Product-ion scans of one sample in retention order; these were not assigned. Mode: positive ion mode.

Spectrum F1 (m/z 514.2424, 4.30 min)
211.133 999
212.137 146
210.128 101
197.118 97
227.128 66
211.095 60
212.105 38
226.120 26
514.239 19
228.133 19
183.101 18
198.121 15
481.215 14
496.231 11
272.129 11
253.103 11
196.111 11
480.214 11
270.107 11
512.333 11
482.209 10

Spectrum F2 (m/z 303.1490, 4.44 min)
197.117 999
211.132 856
212.138 408
196.110 201
198.118 155
230.157 154
119.072 134
120.079 89
106.071 88
199.137 62
131.082 59
121.049 58
158.091 58
213.147 58
286.164 48
210.127 45
215.022 45
164.076 45
91.055 42
146.059 42
107.047 42
109.053 41
273.263 40
198.150 40
122.041 40
214.217 39
240.016 39
171.149 37
81.071 37
166.125 36
111.028 35
133.068 35
221.155 35
183.103 34
185.034 33
209.062 33

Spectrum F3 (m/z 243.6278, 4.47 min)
183.102 999
197.115 375
182.098 290
184.108 251
198.117 109
181.089 100
155.084 92
133.971 89
196.109 68
156.089 66
235.999 66
142.073 59
172.035 58
162.061 55
157.052 54
128.049 52
141.073 51
168.077 49
129.063 46
105.072 43
195.074 43
221.121 42
202.216 41

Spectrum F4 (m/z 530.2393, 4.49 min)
225.113 999
183.103 214
226.116 148
184.086 66
224.106 59
184.105 54
182.096 35
528.304 30
211.131 30
527.302 26
185.096 22
327.248 13
272.129 11
360.108 11
504.269 11
227.120 11
384.087 11
129.101 10
228.126 10
159.067 10
513.317 10

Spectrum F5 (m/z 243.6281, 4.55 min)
197.117 999
183.102 850
172.038 204
182.094 192
184.107 166
198.122 164
196.111 118
144.044 112
200.105 89
181.086 85
99.064 77
116.051 70
173.043 49
166.077 45
91.047 40
170.074 37
180.078 32
146.061 32
155.083 31
92.052 31
199.128 29
153.069 28
163.061 25
185.113 20
169.087 20
147.045 17
188.035 16
134.060 16
168.084 15
81.070 15
107.071 14
145.047 14
199.105 14
190.046 14
201.109 14
167.073 14

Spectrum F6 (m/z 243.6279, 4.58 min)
183.102 999
197.118 974
172.038 250
184.106 236
182.095 234
200.105 141
181.086 125
198.122 106
99.063 96
196.111 94
144.042 90
116.049 69
163.063 65
91.052 45
155.085 43
92.056 42
173.041 39
167.076 39
131.075 38
185.081 35
154.079 35
188.037 34
146.056 34
183.075 33
166.078 32
128.051 31
174.054 31
169.088 30
165.074 28
194.097 27
109.066 26
145.049 25
159.067 25
162.061 25
175.058 23
180.082 23

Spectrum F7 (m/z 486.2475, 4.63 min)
197.117 999
198.121 122
196.111 103
182.095 14
183.099 13

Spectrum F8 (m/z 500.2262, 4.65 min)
211.097 999
212.100 130
183.102 110
210.091 68
184.086 63
185.088 10

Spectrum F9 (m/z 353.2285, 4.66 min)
353.226 999
269.103 100
143.088 84
259.164 74
351.193 71
189.136 66
287.118 56
235.128 56
213.075 55
95.086 54
179.108 54
267.152 53
199.069 53
317.221 53
262.217 52
254.200 52
193.089 48
211.141 48
135.118 46
201.161 46
131.071 46
214.053 46
323.172 46
117.068 45
229.109 45
132.066 44
257.090 44
333.185 42
152.112 42
119.084 41
294.238 41
106.074 39
179.017 39
134.103 38
137.058 38
189.057 38

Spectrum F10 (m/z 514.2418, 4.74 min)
225.111 999
183.102 343
226.114 111
224.106 92
184.104 70
211.132 65
184.086 59
182.095 22
197.117 20
179.093 18
166.076 14
181.083 11
165.073 10

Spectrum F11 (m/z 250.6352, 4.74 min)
197.117 999
196.111 314
183.098 119
211.136 66
168.085 57
81.075 55
177.091 55
181.085 49
173.043 45
198.124 38
218.065 37
191.125 35
155.079 35
127.032 34
165.068 33
245.124 31
194.950 31
207.120 30
198.090 30
206.030 29
98.055 29
91.053 28
227.121 28
167.023 28
156.087 27
205.104 27
227.096 27
172.982 27
245.095 27
107.086 26
163.052 26

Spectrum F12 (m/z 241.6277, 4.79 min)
197.116 999
183.100 204
211.129 200
98.054 122
182.094 112
198.123 107
99.062 93
106.068 70
181.083 68
196.108 64
172.037 49
168.078 46
212.135 44
166.073 43
95.088 42
171.101 41
188.037 40
144.040 40
198.145 39
130.066 36
222.898 35
211.059 35
149.010 34
193.089 34
155.077 32
156.046 32
223.071 31
167.038 29
214.116 29
92.060 29
135.093 28
153.072 27
191.063 27
195.114 27
169.084 26
185.126 26

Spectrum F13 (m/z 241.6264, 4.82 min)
197.115 999
98.056 275
196.108 248
212.136 183
155.080 170
211.132 159
172.035 126
182.090 120
165.066 110
199.070 96
105.084 93
121.104 93
166.104 93
99.060 84
213.106 83
224.097 83
128.056 83
198.112 83
203.080 82
183.096 81
144.039 79
212.027 69
105.067 67
197.204 67
156.867 66
195.099 66
180.988 65
91.053 65
197.080 64
214.114 61
167.072 61
127.057 58
163.138 57
188.026 56
107.072 56
148.016 54

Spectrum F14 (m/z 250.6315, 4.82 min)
197.114 999
98.054 216
211.131 207
106.069 160
196.108 139
198.119 117
172.035 66
214.116 54
212.133 47
166.072 45
99.058 44
210.124 42
183.100 39
163.059 37
182.092 33
167.080 31
168.088 27
146.058 22
177.081 20
199.126 17
188.027 16
116.050 16
157.051 15
195.097 15
213.107 14
155.079 14
156.080 14
162.056 14
144.042 13
81.071 12
181.087 12
198.086 11
164.072 11
184.104 11
145.046 10

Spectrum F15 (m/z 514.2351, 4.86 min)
225.109 999
183.099 230
226.112 146
184.083 112
224.101 51
211.131 13
185.087 12
197.114 12
182.096 12

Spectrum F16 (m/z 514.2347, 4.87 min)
225.109 999
183.099 178
184.083 162
226.113 140
224.103 65
227.116 27
185.085 23
211.092 14
211.130 12
197.119 12
182.094 10

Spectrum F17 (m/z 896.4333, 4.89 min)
136.072 999
217.114 969
864.395 658
625.284 620
763.344 482
738.367 438
681.818 437
625.784 432
547.273 377
773.883 369
575.746 353
682.328 340
774.381 320
738.864 295
865.392 281
676.310 268
576.248 244
739.371 242
385.161 241
682.826 204
555.277 199
677.306 182
110.070 172
764.344 163
373.214 163
460.241 151
485.210 150
626.279 146
456.202 145
227.172 145
855.416 143
648.282 138
775.373 134
774.872 128
855.911 124
485.709 124

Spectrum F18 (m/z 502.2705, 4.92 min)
211.130 999
197.115 945
502.271 321
211.093 258
212.133 176
198.119 117
196.109 115
210.124 65
212.097 48
500.254 33
487.249 22
183.099 21
199.119 16
210.086 16
213.137 15
213.104 11

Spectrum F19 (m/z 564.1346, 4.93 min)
564.136 999
505.122 659
506.128 140
507.125 61
446.111 50
562.142 39
291.078 23
503.122 23
395.161 22
183.096 19
504.115 16
297.103 16
527.547 16
413.774 15
251.162 15
168.088 15
255.114 15
211.093 15
365.688 15
98.984 14
562.087 14
213.138 14
447.106 14
461.344 14
149.130 13
203.112 13
278.955 13
245.990 13
307.061 13
353.221 13
337.100 12
178.086 12
205.004 12
292.120 12
205.047 12
545.267 12

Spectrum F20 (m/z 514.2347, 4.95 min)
225.109 999
184.083 225
226.112 145
224.101 70
183.100 22
211.096 22
183.077 22
197.116 20
211.127 16
496.224 13
185.085 11

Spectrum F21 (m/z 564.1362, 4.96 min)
564.133 999
505.123 578
506.127 330
562.147 68
446.112 54
211.094 36
503.119 33
447.101 31
183.095 31
121.097 30
211.116 29
91.055 26
198.111 24
465.246 24
161.129 23
175.144 23
120.080 22
123.113 21
397.190 21
402.669 21
562.297 20
504.139 20
130.064 20
123.077 20
407.290 20
439.310 20
107.083 19
174.047 19
157.099 19
360.674 19
433.093 19
525.312 19
196.177 18
456.249 18
225.089 17
431.278 17

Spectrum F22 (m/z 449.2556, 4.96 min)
139.048 999
447.237 764
449.256 400
429.221 336
431.273 291
121.037 235
355.253 162
356.261 139
289.209 134
431.228 131
137.042 128
430.226 125
411.200 115
131.086 111
432.242 111
275.198 99
353.150 98
207.134 98
293.208 97
195.100 96
223.146 95
161.127 91
171.113 91
135.114 90
374.275 89
437.777 89
437.262 86
446.774 86
210.116 82
151.107 80
177.124 76
125.094 73
93.072 72
193.117 70
173.112 66
215.112 65

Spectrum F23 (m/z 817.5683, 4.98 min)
355.257 999
373.267 650
356.260 246
391.278 166
337.246 164
374.271 146
159.114 64
173.129 36
392.278 35
338.250 33
161.130 29
319.236 27
375.273 27
213.159 25
357.261 23
147.114 20
175.145 19
343.256 19
247.164 18
135.114 18
241.189 17
145.099 17
193.117 16
259.164 16
199.145 15
195.136 15
149.130 15
255.206 14
215.175 12
207.136 12
185.129 11
233.151 11
371.254 10

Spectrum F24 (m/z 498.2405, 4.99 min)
211.130 999
197.115 211
212.134 156
211.094 73
210.123 70
196.109 35
198.117 25
498.239 18
213.137 13
304.165 12
183.100 12
210.085 12

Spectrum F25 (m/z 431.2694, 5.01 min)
431.269 999
147.113 156
429.285 111
293.200 107
173.132 97
145.100 88
175.109 85
159.115 82
187.078 79
261.177 78
312.728 77
242.200 69
211.134 68
267.134 68
269.133 67
299.046 64
296.127 63
386.244 63
241.109 63
163.155 61
236.147 61
159.998 60
254.198 59
342.318 59
298.151 58
213.151 58
235.103 57
213.094 55
231.066 55
247.084 54
155.139 54
250.870 54
155.094 53
230.913 52
93.044 52
95.060 52

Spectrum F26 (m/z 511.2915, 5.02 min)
225.109 999
183.099 289
224.102 173
511.294 172
184.082 137
226.112 71
465.242 52
182.094 22
211.128 21
483.255 17
197.117 15
459.314 14
447.237 13
212.135 11
189.136 11
331.088 10
429.217 10

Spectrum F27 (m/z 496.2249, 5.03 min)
211.130 999
210.124 293
197.115 284
196.108 99
212.134 36
372.176 22
371.171 13
198.116 12
485.233 11

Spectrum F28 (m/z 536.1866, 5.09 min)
183.099 999
263.055 286
184.102 114
182.093 75
264.055 55
262.046 20
265.055 15
211.129 11
181.082 11

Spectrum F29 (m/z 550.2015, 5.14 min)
277.070 999
196.106 582
195.099 334
278.074 170
276.064 93
197.110 83
279.065 39
183.097 26
211.131 26
213.111 24
185.111 22
228.101 19
149.131 18
194.095 17
139.109 15
212.128 15
332.162 15
347.248 15
173.091 14
237.106 14
133.969 14
453.147 14
214.111 14
235.140 14
490.371 14
548.350 14
163.110 13
347.171 13
159.119 13
238.053 13
335.181 13
252.105 13
135.079 12
411.063 12
504.268 12
390.167 12

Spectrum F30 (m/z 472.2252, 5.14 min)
199.094 999
274.139 214
200.098 209
183.102 141
146.058 125
164.069 95
196.099 55
195.096 48
198.086 47
275.139 39
159.112 39
119.085 33
238.118 31
256.125 30
198.122 30
145.096 29
147.059 29
131.084 27
168.086 26
184.106 26
201.099 26
140.074 26
133.101 25
175.143 24
199.146 24
285.220 24
170.096 24
181.077 23
187.144 23
434.297 23
171.115 23
197.113 22
469.231 22
165.070 22
214.164 21
141.058 21

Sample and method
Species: Mus musculus
Acquired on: impact
Material: caecum tissue
Health: healthy
Method: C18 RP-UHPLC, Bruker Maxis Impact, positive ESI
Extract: methanol-water (1:1)
Study: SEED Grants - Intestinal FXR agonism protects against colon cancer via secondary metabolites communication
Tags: SEED Grants, Mouse, GNPS, Metabolomics
Repository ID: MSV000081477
